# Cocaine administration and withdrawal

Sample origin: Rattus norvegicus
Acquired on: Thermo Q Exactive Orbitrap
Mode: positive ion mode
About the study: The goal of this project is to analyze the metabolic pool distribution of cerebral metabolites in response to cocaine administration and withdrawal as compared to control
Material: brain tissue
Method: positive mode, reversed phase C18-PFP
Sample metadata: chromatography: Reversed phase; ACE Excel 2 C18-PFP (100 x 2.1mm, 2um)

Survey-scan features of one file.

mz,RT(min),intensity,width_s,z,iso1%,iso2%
538.3,5.62,6.6e4,6,-,-,-
567.3,5.62,5.3e4,3,-,-,-
730.5,5.62,4.4e4,4,-,-,-
547.3,5.62,4.2e4,4,1,42,-
852.7,5.62,4.1e4,3,1,57,-
786.5,5.62,4.0e4,7,1,56,-
752.4,5.62,3.7e4,3,1,67,-
403.4,5.62,3.5e4,5,-,-,-
751.3,5.62,3.3e4,2,-,-,-
646.6,5.62,3.1e4,12,-,-,-
875.6,5.62,3.0e4,9,-,-,-
808.5,5.62,3.0e4,2,-,-,-
464.5,5.62,3.0e4,8,-,-,-
906.5,5.62,3.0e4,5,-,-,-
432.3,5.62,3.0e4,5,-,-,-
552.5,5.62,3.0e4,6,-,-,-
344.3,5.63,9.0e4,3,-,-,-
565.3,5.63,6.4e4,3,-,-,-
340.9,5.63,5.9e4,3,-,-,-
336.6,5.63,5.4e4,3,-,-,-
282.5,5.63,4.6e4,6,-,-,-
710.3,5.63,3.3e4,3,1,59,-
481.5,5.63,3.3e4,3,-,-,-
697.7,5.63,3.3e4,10,-,-,-
713.4,5.63,3.0e4,2,-,-,-
356.1,5.63,2.9e4,4,-,-,-
694.5,5.63,2.9e4,3,-,-,-
820.4,5.63,2.9e4,12,-,-,-
465.4,5.63,2.7e4,5,-,-,-
95.9,5.64,7.2e4,6,-,-,-
708.3,5.64,6.8e4,4,1,65,-
745.4,5.64,4.6e4,3,1,45,-
613.6,5.64,4.4e4,7,-,-,-
352.3,5.64,4.2e4,3,-,-,-
749.7,5.64,4.1e4,2,-,-,-
878.8,5.64,4.1e4,4,1,77,-
684.3,5.64,4.1e4,8,-,-,-
829.5,5.64,3.8e4,7,1,65,-
363.3,5.64,3.6e4,5,-,-,-
356.4,5.64,3.0e4,3,-,-,-
